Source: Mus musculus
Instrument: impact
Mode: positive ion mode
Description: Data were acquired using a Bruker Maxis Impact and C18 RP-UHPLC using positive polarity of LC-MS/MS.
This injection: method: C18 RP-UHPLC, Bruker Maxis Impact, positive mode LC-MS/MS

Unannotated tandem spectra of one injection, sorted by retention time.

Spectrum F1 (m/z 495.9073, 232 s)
70.0673 | 37
72.0823 | 11
84.0830 | 27
86.0983 | 30
102.0576 | 11
110.0733 | 17
120.0829 | 31
129.1043 | 100
136.0776 | 65
159.0930 | 9
169.1366 | 67
173.1317 | 20
181.1002 | 14
197.1318 | 23
201.1266 | 20
217.1383 | 15
226.1589 | 12
230.1551 | 10
233.1317 | 16
239.1548 | 19
249.1043 | 12
256.1490 | 14
256.1795 | 9
266.1287 | 12
284.1434 | 16
326.1775 | 10
343.6602 | 11
394.1572 | 21

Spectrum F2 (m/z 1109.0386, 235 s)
183.1503 | 13
184.1086 | 5
205.0981 | 4
211.1453 | 21
212.1042 | 32
309.1577 | 5
316.1517 | 9
318.1826 | 7
413.2053 | 6
415.2365 | 81
416.2393 | 20
422.2425 | 11
527.2490 | 10
546.2779 | 9
624.3029 | 6
737.3868 | 9
845.4148 | 13
845.9172 | 11
846.4172 | 6
950.9639 | 49
951.4656 | 45
951.9672 | 25
952.4680 | 11
1006.4913 | 6
1006.9918 | 5
1007.5000 | 7
1008.0037 | 5
1109.0388 | 100

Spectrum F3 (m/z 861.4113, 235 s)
70.0666 | 3
120.0812 | 4
136.0761 | 18
157.0978 | 10
166.0872 | 6
183.1499 | 5
185.0931 | 23
211.1453 | 4
253.1197 | 16
268.1674 | 5
299.1408 | 39
300.1439 | 7
327.1359 | 52
328.1389 | 11
332.1629 | 5
350.1731 | 100
351.1766 | 22
352.1770 | 3
369.2160 | 6
421.2105 | 9
426.2052 | 15
427.2076 | 4
497.2746 | 9
523.2581 | 3
637.2881 | 3
660.3391 | 7
761.3857 | 3
794.4140 | 4

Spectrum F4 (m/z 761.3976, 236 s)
120.0814 | 35
159.1142 | 35
187.1087 | 24
212.1410 | 23
226.1194 | 27
269.1078 | 45
295.1412 | 41
296.1619 | 24
323.1732 | 60
363.1790 | 29
380.1747 | 56
392.1954 | 100
395.2304 | 27
397.1676 | 47
410.2063 | 52
485.2434 | 59
485.7437 | 31
533.7689 | 25
632.8190 | 28
640.3705 | 51
673.3458 | 47
674.3485 | 24
682.3546 | 47
682.8559 | 43
747.8760 | 50
748.3754 | 44
748.8758 | 23
759.3373 | 27

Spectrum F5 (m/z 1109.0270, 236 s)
183.1483 | 14
184.1074 | 6
205.0961 | 5
211.1430 | 23
212.1019 | 36
309.1536 | 5
316.1488 | 9
318.1796 | 7
413.2011 | 7
415.2321 | 85
416.2353 | 21
422.2381 | 11
527.2435 | 10
546.2720 | 10
624.2961 | 6
737.3789 | 9
845.4064 | 15
845.9083 | 12
846.4094 | 6
950.9538 | 52
951.4553 | 45
951.9565 | 26
952.4576 | 12
1006.4819 | 7
1006.9814 | 6
1007.4896 | 7
1007.9927 | 5
1109.0266 | 100

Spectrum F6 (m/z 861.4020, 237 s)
70.0655 | 4
120.0802 | 5
136.0748 | 20
157.0961 | 10
166.0852 | 5
183.1478 | 5
185.0913 | 24
211.1431 | 4
253.1169 | 18
268.1643 | 5
299.1376 | 42
300.1409 | 8
327.1325 | 53
328.1363 | 11
332.1588 | 5
350.1697 | 100
351.1727 | 23
352.1745 | 3
369.2116 | 6
421.2068 | 9
426.2014 | 15
427.2030 | 4
479.2582 | 3
497.2698 | 9
515.3475 | 3
660.3314 | 7
761.3797 | 3
794.4035 | 4

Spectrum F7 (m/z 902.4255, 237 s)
120.0800 | 16
136.0745 | 8
182.0807 | 7
199.1070 | 7
207.1115 | 10
226.1181 | 4
227.1019 | 21
235.1070 | 36
236.1093 | 6
243.1324 | 7
253.1175 | 5
261.1404 | 4
283.1426 | 7
323.1687 | 4
337.1532 | 5
340.1848 | 4
358.1959 | 100
359.1990 | 18
382.1738 | 46
383.1778 | 11
392.1916 | 4
515.3477 | 4
517.2424 | 6
521.2583 | 17
522.2613 | 4
545.2383 | 7
640.3630 | 7
902.4265 | 9

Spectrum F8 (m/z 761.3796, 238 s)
120.0787 | 37
159.1098 | 31
226.1140 | 24
269.1021 | 41
278.1448 | 21
295.1349 | 40
323.1659 | 57
363.1715 | 22
380.1648 | 49
392.1860 | 100
393.1885 | 24
395.2221 | 24
397.1585 | 40
410.1963 | 46
471.2350 | 21
485.2314 | 50
485.7313 | 26
533.7567 | 24
632.8040 | 22
640.3550 | 45
673.3306 | 45
674.3306 | 21
682.3387 | 44
682.8403 | 34
747.8566 | 42
748.3575 | 37
748.8566 | 23
759.3218 | 30

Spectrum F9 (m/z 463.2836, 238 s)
84.0432 | 8
86.0957 | 31
102.0537 | 6
110.0690 | 27
112.0850 | 9
115.0844 | 11
120.0785 | 100
121.0814 | 8
129.1004 | 10
155.0919 | 8
166.0847 | 6
183.1097 | 10
183.1464 | 7
191.1141 | 75
192.1175 | 8
219.1087 | 26
231.1200 | 28
233.1603 | 13
245.1835 | 17
246.1588 | 9
251.1515 | 12
253.1634 | 8
266.1191 | 7
288.1982 | 9
305.1542 | 8
322.1807 | 9
422.2580 | 7
435.2647 | 19

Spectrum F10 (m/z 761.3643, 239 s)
120.0762 | 37
159.1067 | 35
187.1007 | 23
226.1100 | 24
269.0966 | 42
278.1392 | 21
295.1288 | 38
296.1486 | 27
323.1589 | 57
363.1650 | 21
380.1582 | 47
392.1783 | 100
393.1781 | 24
395.2144 | 26
397.1505 | 41
410.1873 | 41
485.2215 | 49
485.7232 | 26
623.7855 | 22
632.7913 | 26
640.3406 | 43
673.3160 | 40
682.3241 | 50
682.8247 | 36
747.8411 | 39
748.3416 | 41
748.8427 | 23
759.3071 | 29

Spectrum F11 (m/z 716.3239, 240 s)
70.0631 | 17
86.0927 | 17
129.0973 | 10
136.0702 | 56
165.0477 | 11
182.0752 | 13
228.1256 | 17
229.0852 | 11
233.1193 | 100
234.1224 | 18
243.0992 | 18
261.1130 | 66
262.1159 | 16
342.1655 | 16
345.1315 | 40
357.1383 | 23
359.1894 | 14
390.1617 | 13
442.1798 | 90
443.1829 | 27
470.2186 | 17
504.2007 | 15
589.2863 | 10
600.2601 | 13
617.2804 | 30
618.2856 | 11
702.2860 | 15
713.3308 | 11

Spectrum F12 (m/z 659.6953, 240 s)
86.0936 | 16
101.0671 | 20
129.0973 | 96
130.0598 | 31
159.0854 | 100
160.0883 | 14
187.0791 | 11
200.1313 | 34
204.1044 | 11
231.1617 | 25
242.1393 | 12
298.1072 | 22
315.1331 | 21
425.7319 | 13
439.7286 | 49
440.2305 | 26
496.2689 | 32
496.7703 | 16
539.2914 | 31
539.7919 | 20
540.2928 | 11
552.8079 | 12
595.8306 | 32
596.3322 | 22
616.8372 | 13
617.3393 | 12
652.3694 | 23
652.8720 | 17

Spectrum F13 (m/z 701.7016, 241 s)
70.0638 | 10
84.0780 | 13
86.0932 | 48
101.0672 | 10
110.0668 | 12
120.0764 | 17
129.0968 | 100
136.0700 | 26
159.0852 | 25
173.1237 | 10
185.1596 | 12
188.0644 | 28
199.1732 | 82
200.1327 | 12
200.1783 | 11
201.1154 | 24
205.0889 | 21
226.1459 | 14
227.1658 | 55
228.1275 | 13
230.1062 | 21
239.1393 | 10
240.1275 | 13
272.1650 | 12
300.1572 | 11
306.1328 | 14
345.1428 | 10
430.2062 | 11

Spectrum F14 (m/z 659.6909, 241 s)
84.0408 | 12
86.0929 | 19
101.0664 | 20
129.0963 | 98
130.0589 | 34
159.0843 | 100
160.0873 | 12
187.0783 | 12
200.1299 | 34
204.1036 | 12
231.1592 | 21
242.1388 | 13
298.1052 | 22
315.1308 | 21
425.7285 | 14
439.7255 | 53
440.2269 | 29
496.2653 | 33
496.7660 | 19
539.2875 | 31
539.7888 | 18
540.2901 | 11
595.8279 | 30
596.3275 | 17
616.8300 | 13
617.3326 | 12
652.3650 | 18
652.8670 | 14

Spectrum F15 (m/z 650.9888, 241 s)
70.0632 | 8
86.0934 | 6
120.0752 | 100
121.0785 | 10
129.0964 | 17
132.0963 | 6
141.0953 | 12
169.0892 | 21
186.1155 | 8
199.0986 | 16
217.1234 | 34
218.1260 | 5
219.1388 | 88
220.1419 | 14
227.0918 | 37
240.1230 | 6
243.1225 | 9
244.0816 | 7
245.1169 | 16
247.1323 | 44
248.1350 | 8
316.1504 | 6
318.1658 | 6
326.1561 | 20
374.1542 | 5
473.2186 | 5
544.9343 | 6
545.2696 | 5

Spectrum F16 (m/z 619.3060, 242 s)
120.0753 | 85
121.0786 | 8
141.0954 | 11
169.0897 | 16
199.0981 | 11
204.1247 | 16
217.1236 | 36
219.1392 | 100
220.1422 | 14
227.0919 | 41
245.1171 | 21
247.1329 | 52
248.1364 | 11
318.1673 | 11
326.1564 | 33
351.1868 | 23
374.1543 | 8
393.9538 | 8
450.2504 | 13
455.9662 | 8
460.7263 | 15
461.2287 | 8
471.2024 | 8
473.2170 | 11
477.9688 | 17
496.2419 | 9
539.9805 | 41
557.9907 | 15

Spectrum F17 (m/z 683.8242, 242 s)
120.0751 | 71
121.0779 | 9
129.0968 | 21
136.0699 | 11
141.0953 | 11
169.0893 | 16
186.1154 | 19
199.0986 | 19
217.1237 | 37
219.1392 | 100
220.1416 | 15
227.0920 | 43
245.1171 | 23
247.1325 | 64
248.1365 | 9
276.1424 | 9
318.1659 | 13
326.1559 | 28
333.1668 | 14
372.1960 | 18
403.1872 | 11
471.1998 | 10
473.2177 | 11
480.2232 | 18
525.2440 | 19
525.7485 | 11
560.7611 | 16
561.2637 | 15

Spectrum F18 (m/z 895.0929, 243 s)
120.0776 | 16
159.1085 | 13
187.1028 | 12
212.1342 | 13
226.1125 | 13
295.1328 | 17
296.1516 | 12
313.1427 | 12
323.1632 | 38
392.1828 | 60
393.1850 | 13
395.2177 | 21
410.1927 | 35
491.2481 | 28
526.2568 | 21
543.2993 | 16
580.7417 | 15
601.3187 | 100
602.3215 | 25
640.3498 | 95
641.3532 | 33
673.3195 | 17
685.8070 | 21
686.3082 | 16
798.3145 | 12
882.9123 | 19
883.4147 | 19
883.9134 | 11

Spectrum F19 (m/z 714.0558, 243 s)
84.0425 | 10
86.0946 | 14
101.0684 | 17
129.0987 | 93
130.0616 | 34
132.0977 | 12
136.0714 | 18
159.0874 | 100
160.0896 | 13
187.0811 | 10
200.1334 | 29
204.1069 | 14
207.1064 | 13
231.1643 | 26
242.1435 | 10
287.1431 | 9
298.1110 | 23
315.1367 | 25
363.1940 | 13
439.7342 | 13
503.7786 | 9
556.7996 | 10
620.8270 | 49
621.3275 | 34
621.8293 | 15
677.3669 | 45
677.8691 | 37
678.3689 | 17

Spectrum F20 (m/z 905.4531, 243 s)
120.0770 | 7
169.0921 | 5
199.1034 | 4
217.1276 | 11
219.1433 | 6
227.0964 | 17
245.1215 | 12
247.1339 | 10
279.1256 | 5
288.1629 | 4
296.1532 | 4
316.1565 | 9
318.1729 | 8
326.1604 | 4
344.1728 | 100
345.1757 | 17
415.2223 | 7
471.2110 | 5
491.2391 | 9
534.2944 | 7
562.2869 | 12
563.2908 | 5
588.2878 | 59
589.2905 | 21
590.2916 | 4
659.3226 | 17
660.3256 | 6
905.4529 | 23

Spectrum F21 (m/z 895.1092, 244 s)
120.0797 | 18
159.1112 | 15
187.1060 | 14
212.1377 | 14
226.1166 | 14
295.1382 | 19
296.1573 | 14
313.1485 | 13
323.1689 | 43
392.1901 | 64
393.1931 | 14
395.2256 | 23
410.2005 | 39
491.2577 | 29
509.2680 | 12
526.2665 | 26
543.3094 | 16
580.7521 | 19
601.3290 | 18
640.3619 | 100
641.3643 | 36
673.3325 | 18
685.8193 | 23
686.3212 | 19
798.3300 | 13
882.9289 | 20
883.4315 | 21
883.9305 | 12

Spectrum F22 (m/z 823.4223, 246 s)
120.0812 | 34
159.1128 | 34
187.1083 | 21
212.1400 | 20
226.1194 | 26
231.1704 | 19
278.1509 | 22
295.1412 | 42
296.1596 | 28
313.1513 | 21
323.1721 | 58
392.1943 | 100
393.1965 | 21
395.2299 | 31
410.2049 | 53
455.1893 | 20
473.2136 | 38
473.7145 | 18
491.2620 | 22
526.2710 | 24
578.2815 | 38
578.7830 | 24
583.2454 | 25
640.3680 | 70
641.3693 | 27
673.3386 | 24
775.3922 | 37
775.8947 | 33

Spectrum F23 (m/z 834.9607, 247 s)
70.0657 | 9
136.0764 | 74
137.0796 | 8
169.1347 | 19
181.0985 | 57
197.1300 | 26
229.1552 | 71
230.1587 | 10
258.1087 | 15
264.1362 | 11
275.1032 | 17
280.1643 | 10
292.1308 | 100
293.1305 | 17
310.2101 | 8
326.1721 | 8
421.1713 | 55
422.1764 | 12
478.2620 | 8
518.2257 | 8
624.8788 | 26
625.3781 | 18
625.8811 | 9
686.4004 | 8
689.8991 | 8
730.3833 | 14
731.3836 | 7
834.9597 | 48

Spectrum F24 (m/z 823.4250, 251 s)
120.0812 | 25
159.1133 | 19
212.1409 | 21
219.1350 | 36
269.1087 | 19
295.1431 | 35
296.1632 | 20
323.1735 | 53
363.1792 | 18
380.1751 | 22
392.1956 | 100
393.1972 | 20
395.2315 | 26
410.2061 | 50
473.2164 | 24
485.2429 | 28
491.2646 | 30
509.2766 | 19
526.2731 | 19
578.2836 | 24
640.3700 | 38
673.3434 | 32
682.3562 | 25
747.8757 | 21
748.3767 | 19
775.3936 | 23
821.4100 | 28
821.9121 | 21

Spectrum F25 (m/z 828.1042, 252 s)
120.0810 | 29
173.1295 | 20
201.1258 | 25
219.1357 | 76
269.1090 | 33
295.1416 | 32
323.1733 | 60
380.1746 | 40
392.1951 | 100
393.1997 | 26
397.1687 | 32
410.2069 | 59
485.2437 | 56
485.7454 | 27
491.2627 | 33
509.2755 | 25
632.8192 | 21
673.3452 | 38
678.6727 | 21
682.3555 | 36
682.8554 | 30
711.6953 | 19
747.8773 | 46
748.3735 | 33
759.3414 | 24
821.4100 | 58
821.9121 | 48
822.4114 | 36

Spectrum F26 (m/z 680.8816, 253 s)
70.0665 | 8
84.0453 | 5
86.0976 | 5
110.0722 | 10
129.1033 | 5
136.0767 | 7
165.0552 | 3
171.0774 | 5
182.0818 | 8
183.1508 | 5
189.0883 | 9
211.1451 | 4
217.0832 | 16
223.1558 | 3
226.1199 | 5
229.1561 | 100
230.1597 | 14
251.1513 | 7
316.1528 | 6
343.1634 | 4
365.1937 | 4
445.1977 | 3
461.7367 | 3
494.2391 | 4
559.2386 | 6
593.3076 | 4
607.3228 | 4
672.3255 | 5

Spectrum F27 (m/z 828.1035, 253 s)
120.0819 | 26
173.1293 | 31
201.1238 | 36
212.1406 | 27
219.1359 | 90
226.1204 | 25
269.1083 | 47
295.1424 | 29
323.1738 | 68
380.1748 | 65
392.1954 | 100
393.1991 | 31
395.2285 | 26
397.1680 | 41
410.2063 | 66
485.2428 | 66
485.7445 | 36
491.2657 | 39
509.2755 | 32
673.3469 | 43
674.3469 | 26
682.3536 | 53
682.8541 | 43
747.8754 | 57
748.3729 | 40
821.4092 | 68
821.9127 | 52
822.4125 | 39

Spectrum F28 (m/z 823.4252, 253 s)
120.0812 | 25
159.1142 | 21
187.1092 | 20
201.1241 | 20
212.1423 | 20
219.1353 | 38
226.1197 | 19
269.1092 | 21
295.1412 | 37
296.1622 | 19
313.1528 | 19
323.1735 | 56
392.1953 | 100
395.2297 | 22
397.1680 | 21
410.2058 | 50
485.2438 | 30
491.2619 | 34
526.2729 | 21
578.2814 | 23
640.3687 | 33
673.3440 | 30
682.3558 | 23
747.8761 | 28
748.3792 | 20
775.3950 | 20
821.4109 | 39
821.9104 | 19

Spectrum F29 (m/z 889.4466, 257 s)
120.0810 | 32
159.1132 | 22
187.1083 | 21
212.1407 | 20
226.1200 | 27
231.1726 | 18
278.1495 | 20
295.1425 | 33
295.1772 | 19
296.1597 | 25
313.1524 | 22
323.1731 | 64
392.1951 | 100
393.1982 | 23
395.2314 | 35
410.2060 | 59
491.2661 | 36
526.2739 | 36
572.2445 | 37
572.7487 | 26
640.3704 | 95
641.3757 | 42
673.3407 | 24
677.3176 | 35
677.8157 | 29
781.3144 | 24
874.4293 | 29
874.9270 | 27

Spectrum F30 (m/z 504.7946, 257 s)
70.0693 | 5
86.0974 | 41
110.0748 | 6
120.0809 | 82
121.0844 | 12
132.1018 | 7
133.0887 | 6
136.0764 | 22
137.0821 | 5
166.0906 | 7
183.1499 | 20
199.1808 | 10
211.1470 | 8
227.1731 | 10
228.1738 | 5
233.1664 | 100
234.1686 | 15
235.1479 | 6
245.1889 | 38
249.1526 | 7
261.1607 | 60
262.1646 | 11
269.1075 | 5
324.6576 | 5
339.2038 | 23
374.2128 | 5
374.2401 | 6
502.2669 | 5

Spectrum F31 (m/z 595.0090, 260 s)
70.0666 | 15
86.0986 | 15
129.1029 | 12
132.1031 | 14
136.0761 | 100
137.0775 | 8
147.0470 | 6
155.0819 | 6
169.1329 | 29
181.0978 | 45
182.1006 | 6
183.1505 | 21
197.1311 | 17
201.1244 | 6
211.1450 | 8
245.1882 | 7
258.1087 | 8
264.1351 | 10
275.1061 | 20
280.1693 | 6
292.1301 | 56
293.1313 | 9
342.2379 | 7
393.2277 | 6
404.1476 | 8
421.1742 | 18
422.1802 | 9
467.2714 | 9

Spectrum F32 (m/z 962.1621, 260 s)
201.1242 | 24
219.1358 | 56
295.1420 | 23
323.1739 | 62
332.2202 | 27
392.1954 | 100
393.1984 | 18
395.2322 | 22
410.2062 | 65
491.2651 | 60
509.2754 | 31
526.2730 | 24
580.7595 | 24
622.3598 | 24
673.3428 | 20
685.8292 | 39
686.3303 | 27
818.4016 | 21
840.4861 | 53
841.4900 | 26
845.0868 | 25
845.4192 | 31
845.7545 | 27
882.9406 | 26
883.4430 | 29
948.4608 | 42
948.9634 | 39
949.4636 | 26

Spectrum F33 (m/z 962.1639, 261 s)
120.0815 | 22
201.1249 | 25
219.1353 | 52
295.1412 | 22
323.1739 | 61
332.2216 | 25
392.1961 | 100
395.2312 | 22
410.2071 | 67
491.2653 | 60
509.2769 | 30
526.2739 | 22
580.7600 | 23
622.3596 | 22
673.3438 | 26
685.8300 | 39
686.3317 | 30
840.4892 | 57
841.4951 | 22
845.4188 | 25
845.7572 | 24
882.9402 | 22
883.4460 | 25
948.4615 | 39
948.9643 | 39
949.4671 | 22
960.0170 | 80
960.5157 | 83

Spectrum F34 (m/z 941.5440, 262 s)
136.0764 | 44
169.1348 | 13
181.0984 | 26
183.1503 | 8
197.1298 | 13
211.1457 | 14
231.1721 | 15
258.1103 | 10
275.1045 | 12
292.1314 | 72
293.1342 | 11
421.1751 | 56
422.1779 | 12
441.3106 | 23
615.8762 | 14
616.3771 | 9
617.2977 | 13
730.3828 | 20
730.9579 | 21
731.4600 | 16
787.4050 | 8
825.9597 | 20
826.4617 | 17
826.9628 | 9
882.5023 | 15
883.0032 | 15
883.5057 | 9
941.5445 | 100

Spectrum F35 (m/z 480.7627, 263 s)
70.0664 | 12
119.0486 | 9
126.0220 | 35
136.0763 | 100
137.0782 | 9
147.0441 | 8
147.1192 | 9
159.1171 | 6
169.1342 | 9
171.1153 | 6
181.0988 | 28
199.1460 | 11
208.0652 | 21
209.1345 | 12
211.1480 | 6
213.1664 | 13
227.1455 | 14
275.1038 | 8
292.1302 | 20
319.2444 | 16
320.2478 | 6
337.2562 | 31
338.2602 | 9
421.1749 | 16
457.7359 | 10
458.2391 | 7
462.2703 | 37
463.2755 | 11

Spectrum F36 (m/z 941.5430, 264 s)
136.0765 | 43
169.1345 | 13
181.0981 | 28
183.1505 | 9
197.1298 | 14
211.1453 | 14
231.1722 | 16
258.1099 | 11
275.1046 | 12
292.1309 | 78
293.1345 | 12
310.2148 | 9
324.2308 | 9
421.1747 | 62
422.1772 | 13
441.3101 | 26
615.8746 | 14
616.3773 | 10
617.2970 | 13
730.3821 | 20
730.9575 | 21
731.4591 | 16
825.9594 | 19
826.4602 | 16
826.9620 | 9
882.5009 | 15
883.0021 | 14
941.5430 | 100

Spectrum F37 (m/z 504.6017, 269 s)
74.0615 | 45
110.0715 | 33
129.0675 | 48
145.0976 | 29
171.0772 | 100
183.1497 | 26
187.1085 | 98
189.0889 | 68
217.0837 | 50
341.1801 | 58
349.6903 | 75
358.1216 | 27
364.1957 | 56
397.7350 | 36
405.2067 | 36
405.6999 | 28
420.7392 | 35
421.2206 | 48
421.7218 | 25
446.2448 | 28
454.7578 | 56
455.2578 | 35
463.7467 | 64
464.2478 | 37
469.2470 | 44
476.7373 | 32
477.7607 | 99
478.2594 | 51

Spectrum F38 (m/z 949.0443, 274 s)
86.0980 | 16
136.0770 | 48
169.1351 | 35
183.1503 | 20
197.1300 | 29
211.1458 | 30
231.1721 | 40
273.1104 | 16
279.1353 | 98
280.1413 | 19
292.1331 | 25
307.1313 | 100
308.1346 | 19
310.2143 | 23
436.1749 | 50
441.3097 | 37
511.3097 | 17
533.2277 | 17
559.3331 | 18
615.8763 | 22
632.2948 | 20
730.9607 | 46
731.4613 | 26
745.3798 | 30
833.4569 | 16
833.9617 | 21
890.5050 | 17
949.0423 | 87

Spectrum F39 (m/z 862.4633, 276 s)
70.0669 | 18
136.0768 | 100
198.1262 | 19
217.1350 | 96
218.1409 | 15
226.1208 | 49
235.1457 | 90
236.1483 | 15
245.1300 | 48
263.1405 | 46
340.1641 | 71
342.1809 | 13
425.2545 | 19
453.2484 | 34
601.3387 | 50
602.3412 | 16
708.3788 | 18
708.7211 | 14
796.6785 | 17
796.9307 | 19
813.9348 | 20
814.4376 | 22
816.4423 | 21
835.9521 | 39
836.4537 | 43
836.9523 | 17
860.4547 | 13
860.7894 | 27

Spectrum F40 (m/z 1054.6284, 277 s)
136.0764 | 16
199.1819 | 13
211.1457 | 7
227.1773 | 23
231.1719 | 7
258.1103 | 11
292.1313 | 24
390.2415 | 12
407.2689 | 7
421.1751 | 24
441.3109 | 22
518.3011 | 17
534.2603 | 13
619.3498 | 10
647.3448 | 48
648.3477 | 17
730.9581 | 8
731.4597 | 7
843.4672 | 10
939.0444 | 12
939.5460 | 11
940.0483 | 6
941.0437 | 7
956.5531 | 12
995.5859 | 10
996.0891 | 10
996.5903 | 6
1054.6289 | 100

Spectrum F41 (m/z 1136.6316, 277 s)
130.0509 | 2
147.0774 | 7
217.1343 | 3
245.1301 | 4
260.1626 | 8
296.2004 | 4
340.1627 | 3
342.1842 | 9
395.2681 | 3
409.2484 | 3
427.2731 | 4
455.2682 | 12
456.2718 | 3
504.2861 | 6
537.3079 | 2
601.3386 | 100
602.3406 | 35
603.3447 | 7
638.3547 | 9
700.4058 | 7
701.4086 | 3
831.4324 | 3
887.9733 | 6
888.4749 | 5
888.9749 | 3
933.5463 | 4
1032.6171 | 10
1033.6184 | 6

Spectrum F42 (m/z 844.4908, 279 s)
110.0721 | 6
183.1505 | 35
187.1454 | 94
188.1487 | 11
211.1455 | 43
212.1487 | 5
215.1405 | 46
216.1432 | 7
217.0831 | 6
245.1883 | 12
316.1890 | 10
342.2414 | 100
343.2442 | 21
413.2065 | 6
431.2173 | 17
494.2393 | 6
502.2902 | 6
512.2740 | 6
530.2867 | 7
552.3780 | 9
607.3243 | 7
673.8749 | 6
674.3753 | 5
722.4016 | 6
778.9436 | 7
779.4427 | 6
809.3855 | 5
844.4907 | 20

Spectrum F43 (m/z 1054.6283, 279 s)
136.0765 | 19
199.1819 | 16
211.1458 | 9
227.1772 | 28
231.1722 | 8
258.1104 | 13
292.1314 | 31
390.2421 | 14
405.2170 | 8
407.2684 | 9
421.1756 | 30
441.3109 | 26
518.3012 | 20
534.2600 | 15
619.3496 | 11
647.3448 | 57
648.3484 | 19
730.9583 | 9
731.4595 | 8
843.4670 | 11
939.0448 | 12
939.5457 | 13
940.0489 | 8
941.0434 | 8
956.5531 | 14
995.5864 | 11
996.0892 | 10
1054.6287 | 100

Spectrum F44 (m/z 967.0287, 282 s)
136.0765 | 17
197.1298 | 21
199.1090 | 22
217.1354 | 24
227.1041 | 63
235.1452 | 29
245.1294 | 23
249.1277 | 25
263.1406 | 22
296.1991 | 25
308.1991 | 16
326.1735 | 42
340.1642 | 18
342.1833 | 27
409.2457 | 16
455.2678 | 36
472.2948 | 15
475.2258 | 81
476.2285 | 21
537.3066 | 18
583.3282 | 100
584.3307 | 32
638.3557 | 38
756.9067 | 16
809.4247 | 18
887.9725 | 25
888.4743 | 25
908.4941 | 20

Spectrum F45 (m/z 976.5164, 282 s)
136.0761 | 73
217.1349 | 83
226.1200 | 25
227.1047 | 20
235.1458 | 100
245.1300 | 53
263.1411 | 63
326.1745 | 18
340.1637 | 52
360.1954 | 23
453.2487 | 24
475.2252 | 37
578.3022 | 21
700.3621 | 30
700.8633 | 27
709.7047 | 41
710.0406 | 39
710.3746 | 34
710.7072 | 16
756.9067 | 31
757.4089 | 24
816.4411 | 23
887.9733 | 21
888.4752 | 22
910.7303 | 30
910.9803 | 33
911.2314 | 22
911.4827 | 16

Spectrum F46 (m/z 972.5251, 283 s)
136.0766 | 70
217.1347 | 79
226.1198 | 27
227.1044 | 40
235.1461 | 100
245.1301 | 54
263.1408 | 58
296.1986 | 22
326.1725 | 25
340.1641 | 49
360.1936 | 24
453.2475 | 29
475.2259 | 61
540.2670 | 24
578.3025 | 22
583.3280 | 32
638.3547 | 32
700.3647 | 41
700.8674 | 26
709.7047 | 34
710.0402 | 29
710.3751 | 25
756.9067 | 32
757.4092 | 25
816.4438 | 23
887.9728 | 26
888.4746 | 28
910.9829 | 23

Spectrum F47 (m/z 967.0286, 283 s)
136.0763 | 18
169.1346 | 16
197.1297 | 23
199.1092 | 23
217.1352 | 25
227.1042 | 68
235.1457 | 29
245.1301 | 23
249.1284 | 24
263.1414 | 23
296.1990 | 25
308.1991 | 18
326.1736 | 42
340.1641 | 20
342.1833 | 28
409.2469 | 19
455.2684 | 37
475.2257 | 87
476.2288 | 19
537.3055 | 20
583.3282 | 100
584.3308 | 35
638.3550 | 41
756.9072 | 18
809.4252 | 21
887.9738 | 25
888.4756 | 23
908.4939 | 19

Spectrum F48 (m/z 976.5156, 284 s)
136.0760 | 71
217.1354 | 76
226.1204 | 22
227.1031 | 21
235.1454 | 100
236.1488 | 16
245.1302 | 45
263.1408 | 57
326.1729 | 15
340.1638 | 52
360.1950 | 21
453.2493 | 25
475.2249 | 38
578.3019 | 23
638.3529 | 16
700.3663 | 31
700.8644 | 25
709.7054 | 35
710.0393 | 42
710.3726 | 33
756.9093 | 25
757.4088 | 22
816.4426 | 17
887.9733 | 16
910.7321 | 22
910.9798 | 30
911.2332 | 21
911.4847 | 15

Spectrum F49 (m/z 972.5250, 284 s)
136.0763 | 73
197.1300 | 21
217.1349 | 80
226.1195 | 24
227.1041 | 41
235.1453 | 100
245.1300 | 53
263.1404 | 68
296.1991 | 22
326.1737 | 28
340.1642 | 57
360.1945 | 25
453.2484 | 26
475.2263 | 55
540.2672 | 29
578.3029 | 20
583.3290 | 27
638.3553 | 33
700.3632 | 33
700.8672 | 30
709.7050 | 34
710.0382 | 34
710.3761 | 22
756.9036 | 29
757.4075 | 31
887.9740 | 24
888.4756 | 24
910.9814 | 24

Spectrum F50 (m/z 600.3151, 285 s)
70.0671 | 9
72.0829 | 8
120.0815 | 100
121.0841 | 10
129.1024 | 6
166.0871 | 33
169.0972 | 11
199.1091 | 21
217.1350 | 34
227.1042 | 60
228.1054 | 8
245.1300 | 39
265.1550 | 17
267.1518 | 58
268.1567 | 10
295.1462 | 67
296.1496 | 18
316.1662 | 9
326.1723 | 19
374.1738 | 13
392.2001 | 13
394.2151 | 31
395.2160 | 6
465.2515 | 17
471.2255 | 21
491.2551 | 15
542.2705 | 8
562.3028 | 8

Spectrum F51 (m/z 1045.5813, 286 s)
120.0814 | 24
183.1498 | 24
187.1435 | 29
188.0701 | 22
197.1300 | 20
205.0985 | 22
211.1448 | 31
215.1411 | 48
216.1004 | 46
242.1532 | 27
263.1405 | 27
292.1308 | 59
303.1315 | 27
324.2272 | 30
342.2434 | 30
360.1942 | 100
361.2010 | 21
402.1802 | 35
403.1613 | 20
420.1910 | 45
431.2216 | 22
452.2900 | 26
533.2769 | 27
640.3706 | 20
743.4175 | 66
744.4145 | 32
779.4423 | 21
1045.5785 | 87
